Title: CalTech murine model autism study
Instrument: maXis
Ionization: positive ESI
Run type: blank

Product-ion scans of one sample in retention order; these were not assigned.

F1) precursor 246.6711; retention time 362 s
abundant (> 25 %): m/z 212.1454 221.1509
less abundant (5–25 %): m/z 163.0023 171.0919 183.8303 186.0285 186.9905 203.0359 203.1372 222.1674 223.8059 223.8684 233.1645 245.0992

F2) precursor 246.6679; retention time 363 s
abundant (> 25 %): m/z 212.1445 221.1513
less abundant (5–25 %): m/z 125.0928 184.9886 185.1323 193.1208 197.9498 203.1438 212.2677 215.1514 222.1542 224.1548 233.1668 245.1432

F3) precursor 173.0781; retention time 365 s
abundant (> 25 %): m/z 150.0136 173.0794
less abundant (5–25 %): m/z 80.9950 107.0848 117.0240 131.0247 131.0634 149.9465 155.9719

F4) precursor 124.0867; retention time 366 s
abundant (> 25 %): m/z 124.0852
less abundant (5–25 %): m/z 88.0228 98.0277 100.0334 108.9570

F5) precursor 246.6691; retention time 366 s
abundant (> 25 %): m/z 212.1478 221.1494
less abundant (5–25 %): m/z 112.0105 167.0079 169.0923 180.9902 185.1274 203.1428 212.8061 221.0980 222.0030 224.1498 227.0251 229.2194

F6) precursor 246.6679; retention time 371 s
abundant (> 25 %): m/z 203.1380 212.1441 215.1556 221.1535
less abundant (5–25 %): m/z 125.0130 173.0998 174.9810 188.1440 190.1316 212.8123 216.7731 221.1194 223.8676 233.1371

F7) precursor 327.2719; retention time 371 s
abundant (> 25 %): m/z 327.2709
less abundant (5–25 %): m/z 79.0212 95.0152 111.1174 145.0657 163.0157 171.0063 212.1477 231.1740 249.2601 276.1269 304.0366 309.1199 325.1873

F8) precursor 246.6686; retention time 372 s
abundant (> 25 %): m/z 203.1408 212.1470 221.1485
less abundant (5–25 %): m/z 124.0869 125.0316 130.9813 165.1104 192.1206 194.1369 213.1434 215.1465 221.0975 222.1422 233.1603

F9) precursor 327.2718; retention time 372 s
abundant (> 25 %): m/z 95.0160 327.2709
less abundant (5–25 %): m/z 77.0060 93.0740 113.0253 171.0907 249.0246 258.9253 280.3160 281.2438 284.1947 291.1971 300.2043 303.1665

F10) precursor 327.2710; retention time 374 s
abundant (> 25 %): m/z 327.2699
less abundant (5–25 %): m/z 77.0023 95.0148 139.1443 221.1503 229.0735 231.1766 240.8510 244.9467 262.9926 265.0339 279.2286 294.0138 295.1366

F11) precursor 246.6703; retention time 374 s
abundant (> 25 %): m/z 212.1441 221.1505
less abundant (5–25 %): m/z 85.0968 95.0063 97.1041 135.0410 180.9909 198.9876 203.1386 206.1384 224.1564 224.9172 233.1569 245.1526

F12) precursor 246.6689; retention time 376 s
abundant (> 25 %): m/z 212.1438 221.1504
less abundant (5–25 %): m/z 124.0853 180.9865 190.9761 194.1278 198.1277 200.1140 200.8569 202.1384 203.1406 215.1458 228.0754 235.1641

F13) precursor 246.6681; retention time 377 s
abundant (> 25 %): m/z 212.1402 221.1517 222.1521
less abundant (5–25 %): m/z 89.0475 124.0880 126.0809 134.9799 189.1271 193.1212 220.1458 223.7990 227.0179 229.0890 243.1454

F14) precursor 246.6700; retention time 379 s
abundant (> 25 %): m/z 212.1439 221.1503
less abundant (5–25 %): m/z 125.0312 190.0968 197.1221 203.9623 204.7681 212.8265 212.8678 214.1480 216.9060 216.9978 217.1693 222.1537

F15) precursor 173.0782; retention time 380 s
abundant (> 25 %): m/z 167.9541 173.0778
less abundant (5–25 %): m/z 84.9607 130.0050 131.9332 162.0657
low abundance (≤ 5 %): m/z 150.8993

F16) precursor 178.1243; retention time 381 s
abundant (> 25 %): m/z 178.1220
less abundant (5–25 %): m/z 82.9789 98.9860 118.9611 138.0964 159.8829 162.0565 167.0242

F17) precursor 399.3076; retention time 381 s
abundant (> 25 %): m/z 399.3097
less abundant (5–25 %): m/z 171.0446 204.9554 254.1603 262.9247 358.7693 367.2684 367.7858 371.2186 397.2126 397.2872
low abundance (≤ 5 %): m/z 245.1409 297.1886 329.8611

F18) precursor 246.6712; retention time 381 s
abundant (> 25 %): m/z 212.1460 221.1502
less abundant (5–25 %): m/z 124.0845 179.1094 194.1187 203.1391 213.0883 213.1427 222.1512 223.8369 224.1530 228.1095 233.1632 244.1709

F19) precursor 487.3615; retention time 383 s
abundant (> 25 %): m/z 487.3607
less abundant (5–25 %): m/z 320.0962 450.7954 470.3523
low abundance (≤ 5 %): m/z 205.1137 228.1024 275.0565 320.9717 335.2543 402.2957 415.1918 431.9642 484.2640 485.2574

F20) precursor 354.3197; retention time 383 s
abundant (> 25 %): m/z 331.3042 332.3052 354.3184
less abundant (5–25 %): m/z 95.0143 131.0869 145.1042 147.0844 313.2935 349.3128
low abundance (≤ 5 %): m/z 75.0264 81.0683 117.0735 314.2910 350.3172

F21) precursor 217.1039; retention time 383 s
abundant (> 25 %): m/z 217.1066
less abundant (5–25 %): m/z 80.9497 170.9860 176.9574 177.0066 177.0242 179.1020 180.9653
low abundance (≤ 5 %): m/z 159.0069 185.9369 191.9709

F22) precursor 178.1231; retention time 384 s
abundant (> 25 %): m/z 178.1253
less abundant (5–25 %): m/z 97.9957 101.0046 116.0069 120.0496 137.0669 171.9433
low abundance (≤ 5 %): m/z 139.0320

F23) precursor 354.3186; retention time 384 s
abundant (> 25 %): m/z 331.3032 354.3188
less abundant (5–25 %): m/z 95.0151 131.0888 313.2917 315.2959 332.3073 333.3068 349.3170
low abundance (≤ 5 %): m/z 75.0263 101.0435 147.0865 149.0962 245.2284

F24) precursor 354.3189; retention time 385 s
abundant (> 25 %): m/z 331.3044 354.3196
less abundant (5–25 %): m/z 75.0268 77.0069 99.0623 117.0733 131.0892 147.0815 295.2859 313.2911 314.2862 332.3079 349.3144
low abundance (≤ 5 %): m/z 129.0750

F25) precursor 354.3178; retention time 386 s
abundant (> 25 %): m/z 331.3020 354.3190
less abundant (5–25 %): m/z 75.0245 95.0170 117.0719 121.0679 313.2919 332.3064 349.3194 350.3299
low abundance (≤ 5 %): m/z 131.0909 147.0833 280.9650 329.2892

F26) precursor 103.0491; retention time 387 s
abundant (> 25 %): m/z 88.0233 97.0283
less abundant (5–25 %): m/z 79.0180 100.0332
low abundance (≤ 5 %): m/z 99.0276

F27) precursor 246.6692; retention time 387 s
abundant (> 25 %): m/z 212.1424 221.1505
less abundant (5–25 %): m/z 107.0068 119.0139 151.8177 166.0162 183.1709 203.1252 207.1961 212.0497 213.1476 215.1513 221.9998 224.1521

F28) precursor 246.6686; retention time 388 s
abundant (> 25 %): m/z 212.1451 221.1511
less abundant (5–25 %): m/z 121.0718 124.0906 148.0850 168.9186 192.9546 203.1412 205.1264 207.0905 213.1441 215.8371 222.1416 230.1607

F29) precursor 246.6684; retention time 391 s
abundant (> 25 %): m/z 212.1456 221.1509
less abundant (5–25 %): m/z 159.0842 179.1033 185.0383 198.9953 202.0144 203.1411 206.1146 206.1443 213.1275 223.8999 228.9774 244.1673

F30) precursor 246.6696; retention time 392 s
abundant (> 25 %): m/z 203.1414 212.1459 221.1490
less abundant (5–25 %): m/z 143.0622 193.1212 213.1112 222.1490 233.1412 233.1635 235.1716 245.0814 245.1351
low abundance (≤ 5 %): m/z 124.0876 218.9195

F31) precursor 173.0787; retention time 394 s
abundant (> 25 %): m/z 173.0782
less abundant (5–25 %): m/z 100.9906 108.9225 122.0026 131.9281 149.9383 150.0150 155.0667

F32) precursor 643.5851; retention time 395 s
abundant (> 25 %): m/z 153.0045 155.0192 171.0146 643.5844
less abundant (5–25 %): m/z 118.9974 137.0059 138.0051 194.0331 277.9301 391.3129 426.0227 460.1362 533.2081 640.5242

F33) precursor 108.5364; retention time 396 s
abundant (> 25 %): m/z 83.9750 86.0055 96.0096 105.0265 107.0216

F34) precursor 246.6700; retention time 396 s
abundant (> 25 %): m/z 212.1472 221.1496 233.1608
less abundant (5–25 %): m/z 102.9710 152.9912 164.0491 194.1373 195.1348 211.1416 215.1497 217.0551 222.1551 223.1420 236.1650

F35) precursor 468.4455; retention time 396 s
abundant (> 25 %): m/z 311.2953 368.3552 468.4427
less abundant (5–25 %): m/z 217.9566 233.1449 268.9774 312.3126 313.3211 324.1076 328.3206 367.2590 369.3517 405.7534 450.2317

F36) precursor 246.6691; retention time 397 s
abundant (> 25 %): m/z 212.1432 221.1488
less abundant (5–25 %): m/z 191.7937 202.1352 203.1482 207.0007 212.2364 212.8454 213.1493 217.1874 221.0487 222.1575 222.9236 233.1458

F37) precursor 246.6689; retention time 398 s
abundant (> 25 %): m/z 221.1494
less abundant (5–25 %): m/z 80.9466 186.9272 193.1235 194.1346 203.1394 205.1419 212.1440 213.1464 222.1457 224.1562 226.1534
low abundance (≤ 5 %): m/z 113.0341 204.9752

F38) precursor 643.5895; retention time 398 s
abundant (> 25 %): m/z 155.0162 171.0132 391.3058 392.3044 643.5911
less abundant (5–25 %): m/z 137.0073 153.0062 170.9816 243.0447 351.1909 393.3109 452.2784 486.9045 640.5479

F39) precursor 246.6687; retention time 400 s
abundant (> 25 %): m/z 212.1429 221.1493
less abundant (5–25 %): m/z 131.0031 167.0123 177.0168 189.1294 199.1504 200.9891 203.1389 213.1333 214.8710 222.1476 224.1554 233.1521

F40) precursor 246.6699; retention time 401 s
abundant (> 25 %): m/z 212.1451 221.1502
less abundant (5–25 %): m/z 131.9767 186.1112 202.1285 203.1407 203.8524 211.1285 222.1500 224.0485 228.8993 233.1669
low abundance (≤ 5 %): m/z 155.0031 223.1498

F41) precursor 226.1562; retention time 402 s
abundant (> 25 %): m/z 212.1456 221.1466
less abundant (5–25 %): m/z 84.9587 90.9749 110.0973 131.0064 169.0318 185.0980 202.0360 203.1389 207.1407 214.8502 220.9458 222.1536

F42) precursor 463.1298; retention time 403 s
abundant (> 25 %): m/z 223.0635 225.0440 298.0824 299.0579
less abundant (5–25 %): m/z 91.0550 226.0455 267.0018 297.0833 304.0254 329.2895 359.0168 371.1049 423.2580 424.7395

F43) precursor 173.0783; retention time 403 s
abundant (> 25 %): m/z 173.0806
less abundant (5–25 %): m/z 131.9192 149.9359 152.1754 159.9720 169.9477

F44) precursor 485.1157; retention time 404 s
abundant (> 25 %): m/z 485.1227
less abundant (5–25 %): m/z 121.0640 140.0703 152.9862 174.0583 223.0622 225.0476 240.2266 301.0649 304.9283 343.3815 408.8949 449.9333 461.2629

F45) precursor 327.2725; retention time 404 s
abundant (> 25 %): m/z 77.0052 327.2704
less abundant (5–25 %): m/z 95.0127 98.0170 98.9177 161.0989 210.0964 269.1100 275.1266 281.8465 286.3066 299.2469 300.0540 317.2527

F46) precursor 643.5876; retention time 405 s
abundant (> 25 %): m/z 155.0179 171.0155 391.3036 643.5856
less abundant (5–25 %): m/z 153.0010 172.0138 189.0078 202.9254 297.1319 393.2978 407.3035 408.3032 481.2395 600.1301

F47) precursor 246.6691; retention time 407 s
abundant (> 25 %): m/z 212.1465 221.1489 222.1508
less abundant (5–25 %): m/z 124.0889 159.0111 189.1256 194.1127 197.0081 203.1425 204.1449 220.1602 233.0891 233.1538 240.0238

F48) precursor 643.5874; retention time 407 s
abundant (> 25 %): m/z 137.0097 155.0181 171.0145 643.5966
less abundant (5–25 %): m/z 153.0027 183.0483 194.9957 391.3088 392.3102 392.8741 393.3130 402.2009 414.8136 475.7082

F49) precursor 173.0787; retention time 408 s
abundant (> 25 %): m/z 173.0796
less abundant (5–25 %): m/z 83.0803 151.9331
low abundance (≤ 5 %): m/z 132.9720

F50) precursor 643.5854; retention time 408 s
abundant (> 25 %): m/z 171.0125 391.3109 643.5891
less abundant (5–25 %): m/z 122.0147 137.0111 153.0013 153.9953 155.0189 156.0220 172.0149 309.9283 407.3022 468.3477 624.6917

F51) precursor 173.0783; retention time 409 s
abundant (> 25 %): m/z 173.0763
less abundant (5–25 %): m/z 130.0633 131.0582 131.9274 137.9642 149.9402 150.9031
low abundance (≤ 5 %): m/z 167.9513

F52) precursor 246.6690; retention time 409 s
abundant (> 25 %): m/z 203.1377 212.1456 221.1502
less abundant (5–25 %): m/z 124.0883 152.9924 180.9868 186.1090 190.1057 212.2005 219.0629 222.1535 223.8778 245.1031 245.1615

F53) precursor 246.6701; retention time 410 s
abundant (> 25 %): m/z 212.1485 221.1498
less abundant (5–25 %): m/z 124.0844 193.1196 199.1419 203.1379 212.8169 215.1475 219.0539 222.1400 227.2451 231.1619 233.1665 234.0179

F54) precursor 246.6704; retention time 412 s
abundant (> 25 %): m/z 203.1413 212.1452 221.1505 233.1637
less abundant (5–25 %): m/z 151.0724 173.1133 174.1026 188.0256 194.1314 206.1165 212.1959 222.1283 222.1530 224.1526

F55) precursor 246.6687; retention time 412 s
abundant (> 25 %): m/z 212.1457 221.1515
less abundant (5–25 %): m/z 126.0300 164.9869 168.1028 176.9985 177.1064 202.1317 203.1430 205.0103 221.0968 224.1561 233.1596 245.0904

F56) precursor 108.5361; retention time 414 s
abundant (> 25 %): m/z 87.0048 95.0095
less abundant (5–25 %): m/z 96.0065 98.0112

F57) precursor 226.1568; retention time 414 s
abundant (> 25 %): m/z 158.9633 212.1419 221.1504
less abundant (5–25 %): m/z 90.9754 163.9387 178.9988 181.9432 185.1216 201.9644 212.8404 217.0098 220.9680 221.0867 224.1559

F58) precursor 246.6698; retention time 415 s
abundant (> 25 %): m/z 212.1453 221.1496
less abundant (5–25 %): m/z 124.0875 193.1220 204.1238 205.0043 212.1039 212.9023 215.1223 217.1638 221.9979 224.1523 233.1561 245.0985

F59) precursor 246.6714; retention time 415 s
abundant (> 25 %): m/z 124.0855 212.1430 221.1501
less abundant (5–25 %): m/z 96.0130 164.0749 200.1237 203.1439 207.1473 208.7970 223.8288 224.1758 226.2468 233.1553 245.1047

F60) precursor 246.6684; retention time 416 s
abundant (> 25 %): m/z 221.1515
less abundant (5–25 %): m/z 80.9457 85.1012 125.0367 167.0019 181.0203 203.1378 207.1328 212.1434 215.1503 222.1597 224.1619 230.1542 233.1626

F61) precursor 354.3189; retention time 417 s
abundant (> 25 %): m/z 331.3035 354.3175
less abundant (5–25 %): m/z 75.0266 77.0064 131.0870 313.2898 332.3063 333.3075 349.3133
low abundance (≤ 5 %): m/z 95.0163 99.0640 147.0835 148.0865 314.2962

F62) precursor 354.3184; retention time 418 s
abundant (> 25 %): m/z 331.3026 354.3187
less abundant (5–25 %): m/z 75.0259 77.0051 95.0166 131.0886 135.0825 313.2908 332.3039 349.3180
low abundance (≤ 5 %): m/z 117.0685 127.0932 132.0896 171.1184

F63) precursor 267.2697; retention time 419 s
abundant (> 25 %): m/z 212.1453 221.1511
less abundant (5–25 %): m/z 98.9810 123.1161 203.1220 203.1345 205.0519 222.1239 222.1401 223.8522 224.1507 233.1492 249.2581 267.2675

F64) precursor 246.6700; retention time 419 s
abundant (> 25 %): m/z 212.1455 221.1484 233.1623
less abundant (5–25 %): m/z 124.0864 165.1141 194.1349 205.0223 205.1690 212.0912 215.1529 222.1438 227.9325 233.9653 238.0302

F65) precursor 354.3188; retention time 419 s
abundant (> 25 %): m/z 331.3025 354.3180
less abundant (5–25 %): m/z 77.0046 93.0353 131.0895 135.0835 313.2930 332.3058 333.3056 349.3181
low abundance (≤ 5 %): m/z 85.1001 113.0796 117.0727 145.1038

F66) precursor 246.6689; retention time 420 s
abundant (> 25 %): m/z 212.1435 221.1502
less abundant (5–25 %): m/z 168.9857 177.1058 198.1246 198.9916 203.1421 205.8673 213.1471 219.0750 220.9660 221.0569 233.1618 245.0930

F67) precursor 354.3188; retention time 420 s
abundant (> 25 %): m/z 313.2932 331.3026 354.3195
less abundant (5–25 %): m/z 75.0240 77.0049 117.0718 131.0884 147.0829 332.3041 349.3101
low abundance (≤ 5 %): m/z 121.0704 145.1047 313.7310 331.2469

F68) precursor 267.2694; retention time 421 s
abundant (> 25 %): m/z 212.1424 221.1500
less abundant (5–25 %): m/z 95.0868 184.9892 200.2070 203.1364 212.8363 213.1376 222.1498 223.8879 224.1307 233.1593 235.1612 267.2727

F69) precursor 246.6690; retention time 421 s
abundant (> 25 %): m/z 212.1519 221.1487
less abundant (5–25 %): m/z 82.9434 84.0899 95.0089 124.0867 166.0844 185.1024 203.1386 216.8381 219.8696 221.1204 222.1442 233.1572

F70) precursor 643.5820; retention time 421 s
abundant (> 25 %): m/z 153.0051 171.0124 391.3048 643.5824
less abundant (5–25 %): m/z 136.9997 155.0253 156.9973 203.9980 252.0703 391.1666 406.7731 495.8039 501.4118 569.2035

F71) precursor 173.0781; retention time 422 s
abundant (> 25 %): m/z 173.0781
less abundant (5–25 %): m/z 74.9322 148.9811 149.9386 151.0114 167.9483

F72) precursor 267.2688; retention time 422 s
abundant (> 25 %): m/z 212.1466 221.1513
less abundant (5–25 %): m/z 93.0333 109.1014 194.1313 200.1291 203.1373 209.0870 213.1456 224.1530 233.1586 247.0766 249.0495 267.2653

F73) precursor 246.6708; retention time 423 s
abundant (> 25 %): m/z 212.1440 221.1507
less abundant (5–25 %): m/z 124.0869 131.0006 132.9641 186.1101 197.1214 203.1413 204.8231 215.1441 222.1417 224.1559 233.1601 245.0837

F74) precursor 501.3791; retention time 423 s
abundant (> 25 %): m/z 501.3770
less abundant (5–25 %): m/z 171.0095 245.0826 326.2534 360.7802 381.9776 385.2836 387.2552 405.2717 409.2032 415.2851 431.2702 466.3959 477.1291

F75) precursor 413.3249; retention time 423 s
abundant (> 25 %): m/z 413.3192
less abundant (5–25 %): m/z 83.0251 163.1675 174.9890 216.2132 216.9253 249.1483 332.9534 353.3081 359.2642 359.7851 368.2948 368.7949 396.9981

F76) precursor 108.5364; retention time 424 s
abundant (> 25 %): m/z 87.0034 96.0102
less abundant (5–25 %): m/z 89.0179

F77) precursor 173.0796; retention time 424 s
abundant (> 25 %): m/z 173.0771
less abundant (5–25 %): m/z 84.9595 126.0344 131.0628 131.9152 133.0793 149.9421 168.9080

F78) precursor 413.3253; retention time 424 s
abundant (> 25 %): m/z 413.3243
less abundant (5–25 %): m/z 121.0825 137.0220 175.9368 203.1412 218.0978 295.1417 326.9413 342.1579 350.9651 354.3246 359.2834 360.0009 371.0719

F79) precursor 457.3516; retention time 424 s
abundant (> 25 %): m/z 457.3512
less abundant (5–25 %): m/z 121.0150 138.0154 154.0229 195.0983 259.7293 379.2243 386.2506 419.0912
low abundance (≤ 5 %): m/z 137.0104 152.9979 218.8837 351.8148 363.8538

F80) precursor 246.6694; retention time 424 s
abundant (> 25 %): m/z 212.1460 221.1530
less abundant (5–25 %): m/z 128.0099 190.1077 194.1331 200.9906 203.1381 206.1404 207.1320 207.9901 211.0981 216.0183 222.1488 245.1020

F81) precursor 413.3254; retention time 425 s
abundant (> 25 %): m/z 413.3240
less abundant (5–25 %): m/z 90.9778 181.9964 221.1440 238.1413 244.0789 296.8800 345.9043 354.0811 354.2833 359.7964 368.2805 398.1077 401.0759

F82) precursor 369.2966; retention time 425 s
abundant (> 25 %): m/z 369.2961
less abundant (5–25 %): m/z 101.0058 183.0308 185.0763 213.0631 221.1460 245.9123 263.1080 273.8833 287.1770 346.0791 350.2905 359.2785 367.2632

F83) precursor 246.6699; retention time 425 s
abundant (> 25 %): m/z 212.1443 221.1491
less abundant (5–25 %): m/z 80.0223 107.0613 125.0313 176.1191 194.1056 194.1333 203.1435 208.9751 217.1873 219.0659 223.8916 233.1632

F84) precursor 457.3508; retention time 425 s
abundant (> 25 %): m/z 457.3517
less abundant (5–25 %): m/z 101.0665 137.0083 150.0523 152.9984 262.0615 310.9846 343.2309 368.9734 372.8972 412.8636 413.2929 419.0797 455.2842

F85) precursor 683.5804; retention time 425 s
abundant (> 25 %): m/z 353.2849
less abundant (5–25 %): m/z 221.1523 350.7931 354.2878 359.2885 359.7831 368.2871 368.7934 509.0362 515.4256 515.9272 516.4235
low abundance (≤ 5 %): m/z 171.0214 600.2991

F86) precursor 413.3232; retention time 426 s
abundant (> 25 %): m/z 359.2850 368.7859 413.3267
less abundant (5–25 %): m/z 180.9828 184.9628 203.1445 273.9530 336.0325 353.2884 354.3156 359.3991 360.2764 392.8009 411.2518

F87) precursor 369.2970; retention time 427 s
abundant (> 25 %): m/z 369.2974
less abundant (5–25 %): m/z 95.0874 109.0319 191.1474 209.1232 226.8714 256.2676 268.2691 356.8257 359.2241 359.2747 359.7828 359.9948 367.2729

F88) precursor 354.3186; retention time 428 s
abundant (> 25 %): m/z 117.0736 331.3029 354.3193
less abundant (5–25 %): m/z 77.0048 95.0148 131.0895 135.0844 147.0818 295.2799 313.2900 314.2913 332.3050 349.3127 350.3134

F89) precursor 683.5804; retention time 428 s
abundant (> 25 %): m/z 353.2830 515.9246
less abundant (5–25 %): m/z 221.1484 350.7820 354.2864 359.2704 368.2874 515.4256 516.4177
low abundance (≤ 5 %): m/z 242.1434 262.0276 355.2819 368.7816 595.0153

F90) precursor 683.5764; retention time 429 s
abundant (> 25 %): m/z 353.2830 368.2883 515.4281
less abundant (5–25 %): m/z 152.9997 171.0173 221.1491 350.2726 354.2878 355.2858 360.2857 368.8237 373.1948 515.9198 516.4222

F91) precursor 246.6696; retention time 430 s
abundant (> 25 %): m/z 212.1477 221.1469
less abundant (5–25 %): m/z 124.0890 177.0971 186.1131 193.0200 207.1312 208.1399 212.8448 217.1778 217.9572 219.1549 219.9737 224.1519
